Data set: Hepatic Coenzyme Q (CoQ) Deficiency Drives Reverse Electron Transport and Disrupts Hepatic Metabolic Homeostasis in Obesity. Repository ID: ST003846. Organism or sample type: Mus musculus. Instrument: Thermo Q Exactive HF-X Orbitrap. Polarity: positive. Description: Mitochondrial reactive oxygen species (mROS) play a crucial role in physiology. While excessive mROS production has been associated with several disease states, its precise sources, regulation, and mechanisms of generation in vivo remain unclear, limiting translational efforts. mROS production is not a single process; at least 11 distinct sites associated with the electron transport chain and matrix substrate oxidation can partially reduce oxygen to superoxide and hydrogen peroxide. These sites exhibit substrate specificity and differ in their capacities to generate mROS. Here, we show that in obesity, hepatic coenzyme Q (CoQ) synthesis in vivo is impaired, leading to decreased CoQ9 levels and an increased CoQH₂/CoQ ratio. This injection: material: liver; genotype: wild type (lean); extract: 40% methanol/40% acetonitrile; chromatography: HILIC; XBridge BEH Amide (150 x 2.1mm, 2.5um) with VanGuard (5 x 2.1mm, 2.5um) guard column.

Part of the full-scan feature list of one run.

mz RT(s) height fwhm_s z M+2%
166.052 385 3.3e4 26 - -
282.087 385 3.0e4 5 - -
164.967 385 2.8e4 14 - -
233.966 385 2.7e4 5 - -
178.036 385 2.0e4 11 - -
183.033 385 1.6e4 19 - -
102.092 386 1.6e5 10 - -
200.068 386 1.4e5 9 - -
103.039 386 1.3e5 8 - -
297.202 386 4.6e4 16 - -
260.081 386 4.5e4 7 - -
353.993 386 4.4e4 7 - -
355.992 386 4.4e4 7 - -
140.999 386 3.1e4 22 - -
139.972 386 2.5e4 34 - -
182.983 386 1.8e4 20 - -
162.150 388 2.2e5 8 - -
162.136 388 3.4e4 8 - -
162.087 388 3.2e4 8 - -
172.944 388 2.5e4 23 - -
161.602 388 2.3e4 8 - -
171.993 388 2.2e4 20 - -
182.025 388 2.1e4 10 - -
219.018 388 2.1e4 19 - -
162.625 388 2.0e4 7 - -
137.984 388 2.0e4 37 - -
338.968 389 1.5e5 20 1 -
124.025 389 1.1e5 26 1 -
297.991 389 1.1e5 19 - -
179.995 389 6.0e4 23 - -
162.037 389 5.2e4 10 - -
162.226 389 4.7e4 7 - -
181.974 389 4.5e4 15 - -
184.971 389 3.7e4 39 - -
162.081 389 3.6e4 7 - -
298.953 389 3.2e4 16 - -
280.926 389 2.8e4 17 - -
102.969 389 2.7e4 22 - -
167.049 389 2.6e4 29 - -
162.623 389 2.6e4 10 - -
278.908 389 2.6e4 20 - -
386.890 389 2.5e4 19 - -
334.865 389 2.4e4 24 - -
200.005 389 2.4e4 17 - -
184.920 389 2.1e4 26 - -
338.945 389 2.1e4 16 - -
196.953 389 2.1e4 16 - -
220.914 389 1.8e4 11 - -
141.983 389 1.6e4 20 - -
339.963 389 1.5e4 11 - -
302.917 389 1.5e4 15 - -
143.995 390 1.6e5 24 - -
247.058 390 1.5e5 7 - -
256.964 390 9.1e4 19 - -
162.929 390 5.9e4 27 - -
269.040 390 3.9e4 6 - -
140.997 390 3.9e4 19 - -
250.892 390 3.5e4 26 - -
378.960 390 3.4e4 20 - -
204.016 390 2.9e4 22 - -
238.915 390 2.3e4 19 - -
175.001 390 2.0e4 19 - -
318.948 390 1.7e4 20 - -
290.884 390 1.5e4 24 - -
326.878 390 1.5e4 15 - -
220.971 392 2.0e5 41 - -
204.940 392 1.3e5 26 - -
244.932 392 1.3e5 24 - -
310.904 392 7.2e4 26 - -
296.957 392 6.8e4 19 - -
199.039 392 6.7e4 26 - -
326.935 392 5.6e4 23 - -
255.981 392 4.4e4 17 - -
362.929 392 4.0e4 15 - -
320.918 392 3.8e4 19 - -
176.983 392 3.7e4 19 - -
350.896 392 3.6e4 24 - -
344.879 392 3.3e4 15 - -
213.970 392 2.9e4 16 - -
288.916 392 2.5e4 16 - -
198.124 392 2.4e4 7 - -
99.979 392 2.4e4 29 - -
183.025 392 2.4e4 48 - -
156.979 392 2.3e4 32 - -
367.150 392 2.2e4 8 - -
402.921 392 2.1e4 15 - -
299.970 392 2.1e4 19 - -
460.963 392 2.1e4 15 - -
236.945 392 2.0e4 15 - -
177.981 392 1.7e4 7 - -
222.055 392 1.5e4 19 - -
144.102 393 1.3e5 8 - -
184.046 393 3.2e4 20 - -
274.975 393 3.0e4 16 - -
374.858 393 2.6e4 24 - -
260.906 393 2.3e4 20 - -
416.868 393 2.1e4 22 - -
220.181 393 2.0e4 45 - -
195.018 393 1.7e4 18 - -
456.942 393 1.7e4 14 - -
